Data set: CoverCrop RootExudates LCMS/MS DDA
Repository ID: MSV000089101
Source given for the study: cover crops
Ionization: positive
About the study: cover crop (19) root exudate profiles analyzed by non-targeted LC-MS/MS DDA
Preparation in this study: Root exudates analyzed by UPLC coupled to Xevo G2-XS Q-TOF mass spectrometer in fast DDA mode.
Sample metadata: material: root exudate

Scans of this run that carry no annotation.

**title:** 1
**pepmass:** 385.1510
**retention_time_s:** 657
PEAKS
(95.087 29) | (108.091 29) | (117.960 31) | (131.046 26) | (134.104 26) |
(139.039 40) | (161.133 31) | (172.112 28) | (196.077 31) | (207.119 29) |
(225.152 40) | (251.102 31) | (284.169 54) | (293.152 100) | (322.221 53) |
(326.959 41) | (327.962 29) | (335.280 53) | (345.184 68) | (345.241 31) |
(368.276 37) | (368.337 35)
$$$$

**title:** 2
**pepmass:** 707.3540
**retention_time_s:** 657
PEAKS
(217.093 1) | (312.117 1) | (346.851 1) | (402.308 1) | (475.293 1) |
(489.477 1) | (515.803 1) | (537.080 1) | (542.746 1) | (562.772 2) |
(567.518 1) | (617.430 1) | (622.786 1) | (625.963 1) | (665.397 1) |
(682.755 1) | (688.379 1) | (696.162 1) | (702.115 1) | (707.364 100)
$$$$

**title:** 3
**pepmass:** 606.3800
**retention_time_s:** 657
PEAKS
(133.078 64) | (175.035 34) | (269.116 59) | (314.187 42) | (335.234 56) |
(335.252 34) | (452.201 41) | (452.890 31) | (535.855 36) | (561.262 100) |
(565.260 39)
$$$$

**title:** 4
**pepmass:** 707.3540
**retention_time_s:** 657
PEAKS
(424.201 1) | (473.360 1) | (597.273 1) | (603.068 1) | (607.336 2) |
(667.404 1) | (688.079 1) | (707.363 100)
$$$$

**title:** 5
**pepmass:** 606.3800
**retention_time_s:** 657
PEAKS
(59.037 45) | (59.048 41) | (89.061 73) | (158.965 45) | (245.081 79) |
(273.046 38) | (277.216 38) | (304.128 57) | (322.815 46) | (347.236 39) |
(364.116 80) | (371.416 48) | (378.043 38) | (387.226 89) | (389.012 59) |
(454.180 50) | (480.329 43) | (525.966 66) | (561.500 46) | (566.254 100) |
(574.825 39) | (603.685 43)
$$$$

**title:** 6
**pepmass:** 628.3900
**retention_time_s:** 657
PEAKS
(87.048 73) | (165.168 36) | (177.114 34) | (177.123 79) | (252.127 43) |
(336.949 54) | (341.012 38) | (345.420 43) | (372.240 39) | (374.736 36) |
(385.189 100) | (427.019 46) | (427.306 46) | (443.731 57) | (474.852 34) |
(512.328 34) | (530.303 34) | (543.206 48) | (565.360 45) | (588.273 48) |
(604.016 36) | (611.521 34)
$$$$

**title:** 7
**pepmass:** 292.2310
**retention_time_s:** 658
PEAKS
(119.081 39) | (127.066 32) | (131.093 31) | (135.088 51) | (138.085 43) |
(194.167 29) | (197.063 29) | (201.039 50) | (211.182 32) | (222.124 56) |
(222.938 100) | (236.149 57) | (237.132 35) | (237.153 36) | (243.032 31) |
(248.993 30) | (249.058 30) | (249.149 50) | (250.154 60) | (251.150 31) |
(252.063 37) | (263.074 38)
$$$$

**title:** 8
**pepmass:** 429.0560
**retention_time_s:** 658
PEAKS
(55.059 27) | (97.088 27) | (116.054 24) | (133.066 35) | (173.053 37) |
(177.087 24) | (206.948 26) | (219.135 23) | (231.137 22) | (254.086 24) |
(287.189 29) | (311.307 24) | (336.208 26) | (387.169 29) | (388.228 27) |
(389.187 100) | (389.265 22) | (390.273 26) | (412.158 29) | (412.358 26)
$$$$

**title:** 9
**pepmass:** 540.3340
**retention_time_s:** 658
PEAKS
(111.122 100) | (133.088 57) | (138.091 35) | (140.067 35) | (211.075 32) |
(213.165 46) | (266.156 35) | (267.183 35) | (273.237 38) | (373.138 32) |
(385.173 30) | (386.172 37) | (414.905 40) | (424.257 46) | (435.206 30) |
(441.243 32) | (457.231 41) | (458.170 30) | (470.104 43) | (470.716 38) |
(481.315 33) | (499.282 37)
$$$$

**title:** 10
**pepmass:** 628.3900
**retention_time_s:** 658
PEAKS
(105.073 54) | (117.091 95) | (119.014 81) | (162.105 49) | (172.086 61) |
(189.071 100) | (214.188 51) | (255.111 46) | (259.961 51) | (299.124 54) |
(327.185 56) | (349.156 49) | (401.148 46) | (401.169 56) | (410.473 59) |
(415.253 68) | (470.748 68) | (518.431 51) | (531.393 56) | (562.831 46) |
(574.885 63) | (584.361 59)
$$$$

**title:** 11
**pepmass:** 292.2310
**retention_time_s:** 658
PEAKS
(97.105 40) | (107.047 38) | (149.055 82) | (172.176 68) | (177.027 39) |
(207.119 42) | (222.135 53) | (232.093 39) | (235.140 65) | (242.037 53) |
(243.042 50) | (244.029 100) | (249.153 57) | (250.130 63) | (251.050 85) |
(252.042 45) | (252.049 95) | (262.157 96) | (264.069 42) | (265.188 51) |
(276.096 36) | (277.094 90)
$$$$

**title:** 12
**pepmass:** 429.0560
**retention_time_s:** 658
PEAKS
(84.967 32) | (100.116 20) | (144.072 52) | (144.079 48) | (189.020 42) |
(199.150 35) | (246.997 22) | (247.176 21) | (281.991 40) | (307.201 21) |
(318.137 21) | (344.226 20) | (354.274 34) | (383.277 34) | (384.049 20) |
(387.167 22) | (387.230 25) | (388.221 23) | (388.290 30) | (389.164 23) |
(389.184 66) | (389.211 100)
$$$$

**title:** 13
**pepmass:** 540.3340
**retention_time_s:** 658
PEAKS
(117.095 31) | (133.083 46) | (133.093 54) | (174.041 56) | (211.126 44) |
(241.079 75) | (273.134 32) | (282.237 39) | (285.158 100) | (286.278 36) |
(329.269 93) | (369.226 39) | (380.372 47) | (382.803 46) | (399.204 56) |
(413.103 39) | (441.207 34) | (443.240 41) | (460.149 31) | (501.249 36) |
(503.819 34) | (530.312 37)
$$$$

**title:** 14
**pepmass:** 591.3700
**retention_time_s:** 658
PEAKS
(59.047 39) | (117.087 32) | (133.088 100) | (155.020 32) | (168.026 32) |
(233.186 32) | (293.254 65) | (313.258 35) | (331.222 51) | (356.159 35) |
(357.156 44) | (383.199 35) | (415.210 33) | (446.856 37) | (455.352 32) |
(458.155 58) | (507.383 32) | (510.135 40) | (537.026 32) | (544.417 33) |
(560.365 39) | (562.373 53)
$$$$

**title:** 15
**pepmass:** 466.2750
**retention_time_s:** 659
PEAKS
(89.061 2) | (90.063 2) | (224.940 3) | (284.051 3) | (323.083 3) |
(385.178 100) | (422.231 3)
$$$$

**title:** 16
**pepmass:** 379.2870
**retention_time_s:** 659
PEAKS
(89.064 7) | (105.080 7) | (136.055 6) | (152.033 6) | (173.010 6) |
(197.049 8) | (237.124 13) | (238.163 7) | (249.082 7) | (253.153 9) |
(255.131 8) | (270.226 7) | (272.158 22) | (292.125 6) | (297.235 100) |
(297.249 67) | (298.237 19) | (321.181 12) | (338.245 13) | (339.282 10) |
(344.295 21) | (344.339 6)
$$$$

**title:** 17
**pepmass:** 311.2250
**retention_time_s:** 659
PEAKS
(96.094 67) | (98.966 48) | (105.071 31) | (107.086 96) | (109.102 49) |
(116.051 31) | (135.044 50) | (135.119 31) | (161.098 100) | (161.108 42) |
(183.187 33) | (186.090 53) | (199.133 78) | (228.241 33) | (229.123 39) |
(230.153 45) | (238.154 42) | (254.183 61) | (261.266 97) | (271.206 58) |
(293.198 50) | (294.223 49)
$$$$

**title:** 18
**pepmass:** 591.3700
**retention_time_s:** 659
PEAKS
(133.083 28) | (164.134 26) | (219.177 26) | (233.169 26) | (289.165 59) |
(299.158 35) | (299.792 33) | (319.233 28) | (344.793 35) | (362.017 30) |
(363.303 75) | (385.179 64) | (491.244 57) | (493.247 38) | (528.356 36) |
(546.336 41) | (550.157 35) | (559.295 100) | (559.327 30) | (562.875 29) |
(563.395 43) | (580.173 43)
$$$$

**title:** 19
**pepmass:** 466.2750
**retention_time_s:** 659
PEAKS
(224.945 3) | (283.066 2) | (344.842 2) | (385.179 100) | (416.246 3) |
(422.229 4)
$$$$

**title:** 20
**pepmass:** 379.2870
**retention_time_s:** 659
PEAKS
(83.090 5) | (143.057 7) | (156.988 6) | (171.112 7) | (185.008 6) |
(192.082 5) | (221.111 6) | (225.067 6) | (235.111 12) | (237.146 6) |
(257.110 9) | (272.995 6) | (276.150 6) | (297.238 100) | (297.255 13) |
(298.228 5) | (298.246 5) | (338.245 10) | (338.408 6) | (339.228 6) |
(339.262 7) | (347.183 5)
$$$$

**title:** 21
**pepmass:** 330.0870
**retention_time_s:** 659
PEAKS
(91.053 11) | (105.069 22) | (110.031 11) | (115.061 18) | (123.076 12) |
(149.109 16) | (163.110 9) | (166.987 41) | (175.128 11) | (186.900 13) |
(187.110 11) | (245.144 23) | (259.120 12) | (263.123 12) | (274.032 100) |
(274.052 20) | (275.053 34) | (285.208 10) | (289.265 13) | (312.267 15) |
(312.289 20) | (328.295 11)
$$$$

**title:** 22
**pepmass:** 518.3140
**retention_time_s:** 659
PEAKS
(59.050 100) | (143.854 55) | (166.064 82) | (177.114 50) | (197.924 59) |
(207.066 55) | (241.124 55) | (276.188 57) | (277.801 55) | (315.177 98) |
(389.093 59) | (397.133 98) | (402.769 57) | (403.324 66) | (414.170 50) |
(430.267 75) | (438.160 68) | (447.259 95) | (477.214 57) | (477.254 57) |
(479.261 91) | (495.314 59)
$$$$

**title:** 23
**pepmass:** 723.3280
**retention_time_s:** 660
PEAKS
(141.089 2) | (217.038 3) | (339.185 5) | (378.927 2) | (395.072 3) |
(401.159 4) | (410.003 2) | (425.255 2) | (437.120 2) | (449.911 2) |
(466.296 2) | (489.072 4) | (496.306 4) | (509.477 2) | (529.121 2) |
(548.165 3) | (569.966 2) | (603.633 3) | (604.563 5) | (682.389 2) |
(683.435 3) | (723.336 100)
$$$$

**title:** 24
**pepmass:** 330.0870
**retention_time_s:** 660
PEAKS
(123.089 18) | (123.121 17) | (135.065 17) | (135.084 14) | (149.041 16) |
(149.093 18) | (158.019 14) | (162.916 14) | (166.988 51) | (185.132 17) |
(203.175 34) | (213.082 25) | (233.098 30) | (244.165 17) | (247.093 18) |
(259.045 13) | (270.981 24) | (271.153 14) | (274.027 17) | (274.039 100) |
(289.273 28) | (295.010 36)
$$$$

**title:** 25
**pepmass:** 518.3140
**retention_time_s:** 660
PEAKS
(164.919 12) | (191.041 19) | (313.047 19) | (316.154 15) | (371.233 12) |
(383.226 11) | (387.090 13) | (387.313 11) | (393.660 25) | (395.138 41) |
(396.144 15) | (397.139 100) | (401.144 11) | (402.747 24) | (403.015 15) |
(427.292 16) | (431.298 11) | (436.163 12) | (436.186 18) | (436.403 11) |
(478.311 14) | (500.381 24)
$$$$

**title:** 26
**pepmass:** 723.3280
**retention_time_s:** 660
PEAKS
(144.995 100) | (326.242 40) | (414.103 37) | (423.102 67) | (425.211 42) |
(450.985 37) | (527.106 42) | (553.093 40) | (563.071 83) | (593.412 40) |
(677.289 56) | (683.284 37) | (683.858 37) | (687.443 58) | (712.753 56)
$$$$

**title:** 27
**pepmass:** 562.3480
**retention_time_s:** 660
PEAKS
(123.116 49) | (175.139 37) | (327.264 50) | (455.232 100)
$$$$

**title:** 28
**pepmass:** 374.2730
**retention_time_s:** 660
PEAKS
(73.048 19) | (179.179 5) | (184.076 7) | (208.004 13) | (213.056 5) |
(230.046 5) | (251.973 7) | (257.042 5) | (258.228 7) | (266.016 10) |
(266.998 31) | (267.014 6) | (268.002 100) | (268.995 22) | (269.005 33) |
(317.195 6) | (335.225 7) | (338.289 9) | (356.059 14) | (356.078 18) |
(357.066 17) | (358.182 7)
$$$$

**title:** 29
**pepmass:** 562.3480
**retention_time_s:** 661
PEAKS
(81.070 73) | (135.121 64) | (263.146 67) | (271.133 100) | (343.219 61) |
(385.187 67)
$$$$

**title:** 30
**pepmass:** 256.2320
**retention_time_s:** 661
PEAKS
(88.075 46) | (91.049 46) | (102.090 49) | (105.065 46) | (115.117 54) |
(117.114 100) | (131.094 54) | (137.040 72) | (139.033 51) | (172.170 64) |
(179.053 46) | (180.095 62) | (214.047 54) | (227.146 51) | (241.099 67)
$$$$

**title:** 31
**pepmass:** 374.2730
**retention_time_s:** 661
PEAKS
(73.048 43) | (74.048 20) | (109.072 13) | (133.023 6) | (133.102 10) |
(137.136 7) | (138.125 11) | (171.107 10) | (266.997 43) | (267.009 25) |
(267.998 100) | (268.990 38) | (269.004 24) | (269.986 8) | (317.221 7) |
(347.234 11) | (356.069 36) | (356.083 13) | (357.058 17) | (357.075 30) |
(358.176 11) | (374.273 14)
$$$$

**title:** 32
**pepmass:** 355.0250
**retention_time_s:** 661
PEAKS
(73.046 19) | (91.055 8) | (142.999 11) | (191.150 9) | (205.064 9) |
(250.966 9) | (253.180 13) | (253.189 8) | (254.856 15) | (254.866 13) |
(263.139 24) | (267.000 100) | (267.014 28) | (267.987 7) | (268.008 14) |
(272.885 11) | (272.971 9) | (286.215 16) | (296.113 14) | (314.244 8) |
(338.283 14) | (349.868 11)
$$$$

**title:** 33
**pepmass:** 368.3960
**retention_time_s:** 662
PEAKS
(60.086 88) | (81.074 53) | (109.101 30) | (136.053 28) | (137.058 28) |
(137.132 27) | (161.130 27) | (165.092 28) | (177.128 64) | (189.077 100) |
(196.013 31) | (244.894 33) | (251.139 34) | (252.161 28) | (290.188 40) |
(327.254 49) | (328.255 45) | (328.270 44) | (350.275 30) | (351.272 29) |
(362.334 28) | (364.285 62)
$$$$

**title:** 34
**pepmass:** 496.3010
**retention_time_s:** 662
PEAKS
(117.091 90) | (146.101 46) | (155.139 66) | (194.060 56) | (219.059 38) |
(231.044 42) | (305.081 40) | (322.803 66) | (334.135 38) | (343.123 40) |
(343.793 46) | (356.929 50) | (369.175 40) | (380.262 48) | (398.186 42) |
(407.207 66) | (411.214 40) | (415.160 70) | (424.304 100) | (451.267 60) |
(455.267 48) | (456.161 62)
$$$$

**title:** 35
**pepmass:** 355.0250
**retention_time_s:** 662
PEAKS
(73.047 21) | (95.093 15) | (123.039 13) | (164.877 17) | (197.036 12) |
(203.110 13) | (210.879 21) | (211.058 19) | (229.195 58) | (238.179 15) |
(239.121 11) | (242.123 14) | (250.974 36) | (254.879 68) | (255.880 17) |
(260.060 11) | (266.985 18) | (267.000 100) | (267.013 28) | (268.212 15) |
(313.140 12) | (315.230 15)
$$$$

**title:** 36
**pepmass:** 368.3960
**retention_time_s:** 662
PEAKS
(151.046 21) | (151.073 28) | (158.086 21) | (178.044 18) | (178.144 39) |
(193.090 19) | (207.041 19) | (207.093 24) | (207.107 17) | (215.032 26) |
(233.041 36) | (239.154 20) | (240.854 20) | (255.097 19) | (255.129 19) |
(278.111 19) | (281.137 20) | (323.089 24) | (328.270 100) | (329.240 34) |
(350.199 19) | (351.235 41)
$$$$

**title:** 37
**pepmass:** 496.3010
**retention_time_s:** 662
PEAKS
(80.947 39) | (87.043 61) | (139.116 47) | (212.098 47) | (216.105 37) |
(269.248 57) | (276.152 39) | (284.927 37) | (307.220 39) | (312.229 39) |
(325.302 39) | (335.160 41) | (364.333 86) | (394.311 39) | (428.252 39) |
(432.293 43) | (453.375 41) | (455.307 74) | (455.349 100) | (456.284 41) |
(461.326 98) | (487.037 39)
$$$$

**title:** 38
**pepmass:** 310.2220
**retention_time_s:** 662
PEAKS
(93.080 56) | (107.082 41) | (146.064 38) | (149.076 46) | (170.095 41) |
(175.145 56) | (177.127 72) | (179.061 67) | (180.981 46) | (185.120 44) |
(185.129 51) | (187.155 38) | (197.089 44) | (197.121 44) | (221.138 39) |
(225.083 92) | (225.173 41) | (237.124 43) | (237.152 64) | (238.166 38) |
(281.224 64) | (293.207 100)
$$$$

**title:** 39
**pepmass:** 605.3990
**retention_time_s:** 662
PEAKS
(196.860 33) | (231.132 46) | (303.195 33) | (350.813 43) | (366.356 34) |
(382.158 39) | (385.182 38) | (395.168 34) | (425.173 69) | (430.819 100) |
(431.204 33) | (462.530 38) | (485.291 38) | (490.330 34) | (523.960 33) |
(536.183 34) | (543.458 38) | (560.417 33) | (562.887 38) | (569.399 36) |
(569.462 36) | (600.055 48)
$$$$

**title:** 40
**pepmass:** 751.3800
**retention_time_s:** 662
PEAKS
(89.064 1) | (229.010 1) | (243.208 1) | (398.773 1) | (412.174 1) |
(417.206 1) | (431.301 1) | (452.941 1) | (459.122 1) | (541.351 1) |
(582.284 1) | (587.854 1) | (633.323 1) | (637.936 1) | (647.493 1) |
(695.900 1) | (713.340 1) | (738.131 1) | (738.226 1) | (751.386 100)
$$$$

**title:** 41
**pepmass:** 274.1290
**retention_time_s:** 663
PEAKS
(95.087 8) | (117.055 8) | (135.127 13) | (151.070 8) | (160.056 7) |
(163.063 10) | (174.096 8) | (187.111 10) | (192.079 9) | (205.119 10) |
(207.188 45) | (212.241 8) | (218.201 11) | (232.110 8) | (233.168 8) |
(244.108 22) | (244.115 10) | (245.123 38) | (258.768 13) | (259.140 100) |
(260.140 23) | (260.148 24)
$$$$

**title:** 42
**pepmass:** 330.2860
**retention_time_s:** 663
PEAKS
(108.066 45) | (119.091 100) | (160.115 36) | (162.098 37) | (163.139 48) |
(164.924 46) | (173.072 45) | (177.056 48) | (181.053 37) | (203.121 36) |
(203.172 36) | (229.879 54) | (230.164 68) | (231.083 37) | (244.109 36) |
(245.215 79) | (258.128 36) | (259.792 39) | (270.981 70) | (283.247 36) |
(288.770 50) | (289.263 45)
$$$$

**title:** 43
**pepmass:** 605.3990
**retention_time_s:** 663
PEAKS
(103.038 54) | (124.082 59) | (135.085 63) | (239.107 44) | (267.045 66) |
(328.864 46) | (402.914 56) | (413.155 100) | (468.079 61) | (472.305 59) |
(481.177 46) | (499.177 61) | (526.121 56) | (527.656 44) | (547.321 80) |
(559.369 90) | (564.371 44) | (565.260 59) | (569.334 46) | (598.332 51)
$$$$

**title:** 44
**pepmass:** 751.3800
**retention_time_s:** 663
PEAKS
(137.907 1) | (270.210 1) | (347.194 1) | (378.126 1) | (469.233 1) |
(513.057 1) | (548.290 1) | (664.327 1) | (705.120 1) | (711.369 1) |
(720.096 1) | (737.215 1) | (751.387 100)
$$$$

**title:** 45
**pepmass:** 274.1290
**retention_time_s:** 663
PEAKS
(77.036 9) | (81.069 9) | (129.996 8) | (135.038 10) | (137.866 6) |
(215.089 7) | (226.156 6) | (231.106 15) | (231.124 9) | (233.212 10) |
(242.095 7) | (245.120 29) | (245.132 10) | (246.114 7) | (246.133 11) |
(258.130 14) | (259.134 100) | (259.205 7) | (260.141 32) | (260.154 8) |
(272.129 7) | (274.126 27)
$$$$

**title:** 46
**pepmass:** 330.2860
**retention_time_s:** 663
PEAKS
(122.105 26) | (146.103 56) | (160.957 47) | (162.122 24) | (173.136 43) |
(176.146 26) | (197.043 26) | (199.022 26) | (216.142 26) | (230.183 25) |
(244.200 56) | (244.211 47) | (245.220 51) | (246.128 31) | (274.164 33) |
(287.162 33) | (289.265 66) | (289.276 100) | (290.292 25) | (303.114 35) |
(312.268 52) | (314.207 29)
$$$$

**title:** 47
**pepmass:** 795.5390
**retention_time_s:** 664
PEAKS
(235.904 2) | (428.227 2) | (429.205 3) | (493.175 3) | (495.198 2) |
(496.783 2) | (514.240 3) | (611.448 3) | (642.798 2) | (652.910 3) |
(715.132 2) | (749.995 2) | (754.958 2) | (755.881 4) | (772.287 5) |
(795.537 100)
$$$$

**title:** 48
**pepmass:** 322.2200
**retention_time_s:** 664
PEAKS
(67.050 34) | (95.086 100) | (121.098 52) | (121.108 34) | (125.098 62) |
(158.097 37) | (174.103 51) | (191.179 36) | (210.128 41) | (228.151 59) |
(249.120 49) | (255.168 38) | (264.181 38) | (277.204 49) | (280.126 63) |
(280.181 66) | (280.192 63) | (282.290 84) | (286.181 82) | (286.246 52) |
(292.265 47) | (304.201 70)
$$$$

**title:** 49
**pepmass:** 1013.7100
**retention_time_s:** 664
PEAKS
(314.352 100) | (386.195 32) | (486.928 24) | (553.289 32) | (584.899 25) |
(591.458 24) | (648.951 26) | (729.060 25) | (745.252 47) | (755.864 46) |
(797.397 53) | (863.772 28) | (868.880 45) | (908.950 25) | (916.525 26) |
(936.422 34) | (959.918 25) | (973.998 28)
$$$$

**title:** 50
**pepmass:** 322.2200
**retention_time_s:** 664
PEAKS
(69.071 32) | (69.075 32) | (80.020 29) | (83.084 69) | (95.088 100) |
(97.097 37) | (97.103 32) | (100.067 40) | (105.068 35) | (111.084 33) |
(177.163 42) | (177.173 38) | (231.073 30) | (264.275 28) | (277.126 89) |
(281.054 80) | (282.225 38) | (282.286 58) | (306.151 41) | (306.227 28) |
(307.156 28) | (322.216 89)
$$$$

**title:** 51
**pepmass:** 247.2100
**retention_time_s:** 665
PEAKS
(71.089 8) | (79.062 14) | (83.067 13) | (93.069 43) | (94.066 6) |
(94.075 7) | (95.085 12) | (95.095 19) | (105.072 6) | (107.090 43) |
(121.102 30) | (124.086 100) | (125.089 7) | (125.095 6) | (130.066 19) |
(134.113 6) | (135.109 11) | (135.118 14) | (149.127 6) | (165.139 6) |
(207.032 34) | (217.109 6)
$$$$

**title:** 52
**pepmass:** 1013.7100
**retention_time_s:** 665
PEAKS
(215.112 56) | (267.870 26) | (372.197 29) | (376.838 43) | (454.878 30) |
(489.117 27) | (565.223 70) | (576.842 27) | (592.278 47) | (693.046 94) |
(696.641 30) | (714.827 29) | (873.240 27) | (886.512 31) | (897.948 33) |
(931.920 59) | (951.480 40) | (953.009 100) | (968.101 41) | (968.132 76) |
(973.131 36) | (979.180 29)
$$$$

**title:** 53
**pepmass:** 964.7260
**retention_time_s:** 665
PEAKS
(117.085 26) | (117.091 16) | (175.133 68) | (175.139 100) | (208.102 14) |
(231.152 15) | (233.176 13) | (291.223 15) | (292.225 23) | (293.224 13) |
(349.270 15) | (362.004 14) | (483.345 17) | (627.566 14) | (632.198 13) |
(683.006 38) | (697.516 13) | (836.972 16) | (903.290 13) | (924.638 16) |
(924.995 25) | (947.685 50)
$$$$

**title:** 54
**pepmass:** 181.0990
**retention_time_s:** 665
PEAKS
(57.934 6) | (57.939 2) | (98.940 4) | (98.962 100) | (98.968 35) |
(99.970 10) | (100.961 2) | (165.080 14)
$$$$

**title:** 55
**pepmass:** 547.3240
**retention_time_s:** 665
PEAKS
(85.059 24) | (115.079 48) | (157.030 30) | (185.081 23) | (223.120 25) |
(241.003 32) | (241.194 34) | (276.138 29) | (311.100 52) | (330.924 32) |
(359.322 23) | (388.997 56) | (390.967 28) | (431.179 56) | (434.072 24) |
(440.199 100) | (449.320 28) | (459.367 48) | (465.967 25) | (466.186 35) |
(512.343 34) | (529.346 24)
$$$$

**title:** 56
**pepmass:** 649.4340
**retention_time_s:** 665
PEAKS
(127.061 48) | (239.139 37) | (282.825 35) | (319.210 28) | (321.089 34) |
(323.132 60) | (344.122 42) | (362.243 32) | (364.122 31) | (367.230 34) |
(368.235 28) | (388.256 28) | (453.995 38) | (544.284 54) | (547.068 35) |
(565.278 63) | (566.947 66) | (567.857 100) | (604.357 29) | (608.287 34) |
(627.737 58) | (634.448 32)
$$$$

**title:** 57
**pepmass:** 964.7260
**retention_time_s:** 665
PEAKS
(59.048 10) | (99.072 3) | (117.092 37) | (175.135 11) | (175.146 6) |
(233.179 13) | (291.216 11) | (291.231 4) | (349.268 5) | (407.299 11) |
(426.315 5) | (465.343 5) | (658.028 3) | (748.628 3) | (799.973 3) |
(802.460 3) | (814.591 5) | (836.266 4) | (854.415 4) | (871.649 4) |
(947.691 15) | (964.716 100)
$$$$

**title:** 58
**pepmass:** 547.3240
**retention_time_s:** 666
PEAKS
(132.983 32) | (149.033 100) | (158.068 28) | (162.056 31) | (253.171 37) |
(299.268 40) | (305.135 34) | (306.067 37) | (307.154 34) | (308.879 31) |
(375.260 65) | (420.187 45) | (449.214 31) | (467.310 31) | (487.301 31) |
(495.308 45) | (507.291 31) | (518.828 34) | (537.040 31)
$$$$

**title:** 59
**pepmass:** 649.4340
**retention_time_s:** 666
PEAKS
(156.987 34) | (196.875 45) | (217.078 33) | (235.154 64) | (238.081 38) |
(285.291 42) | (340.169 41) | (367.239 33) | (369.210 52) | (387.140 34) |
(388.188 48) | (467.092 38) | (483.149 41) | (497.303 39) | (498.262 38) |
(563.126 62) | (603.287 100) | (610.413 53) | (641.236 39) | (641.386 72) |
(641.832 41) | (642.300 41)
$$$$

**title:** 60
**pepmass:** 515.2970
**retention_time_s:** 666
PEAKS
(138.954 13) | (192.996 5) | (221.154 6) | (259.083 11) | (270.257 7) |
(288.158 4) | (302.904 5) | (305.202 7) | (327.291 5) | (335.199 4) |
(339.779 12) | (344.243 5) | (372.002 6) | (386.229 4) | (397.208 6) |
(416.215 7) | (469.294 8) | (475.321 6) | (486.319 5) | (497.274 13) |
(497.295 29) | (515.299 100)
$$$$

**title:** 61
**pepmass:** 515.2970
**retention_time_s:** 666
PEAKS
(83.047 5) | (184.111 8) | (202.151 6) | (226.949 7) | (242.854 6) |
(294.181 5) | (323.238 5) | (333.339 5) | (335.192 8) | (403.259 8) |
(405.192 5) | (418.098 5) | (431.123 5) | (433.064 5) | (433.137 6) |
(455.284 6) | (474.292 6) | (482.230 5) | (497.277 27) | (497.295 21) |
(499.359 10) | (515.296 100)
$$$$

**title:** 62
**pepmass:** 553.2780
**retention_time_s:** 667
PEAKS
(89.059 7) | (217.099 11) | (251.094 16) | (251.107 8) | (269.939 5) |
(270.128 5) | (335.146 11) | (336.152 6) | (343.231 6) | (349.165 14) |
(354.165 6) | (368.654 6) | (378.314 6) | (385.202 10) | (399.817 9) |
(437.217 100) | (451.225 39) | (451.248 36) | (452.227 18) | (454.750 8) |
(505.792 8) | (512.315 9)
$$$$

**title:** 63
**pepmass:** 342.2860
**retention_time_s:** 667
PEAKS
(83.091 31) | (102.968 17) | (119.088 19) | (133.925 15) | (164.091 30) |
(174.088 15) | (213.840 22) | (230.052 19) | (244.188 15) | (273.160 49) |
(275.084 23) | (282.137 15) | (297.150 45) | (299.188 16) | (301.076 100) |
(301.267 22) | (302.097 19) | (324.192 22) | (324.235 15) | (325.231 19) |
(331.202 18) | (337.013 15)
$$$$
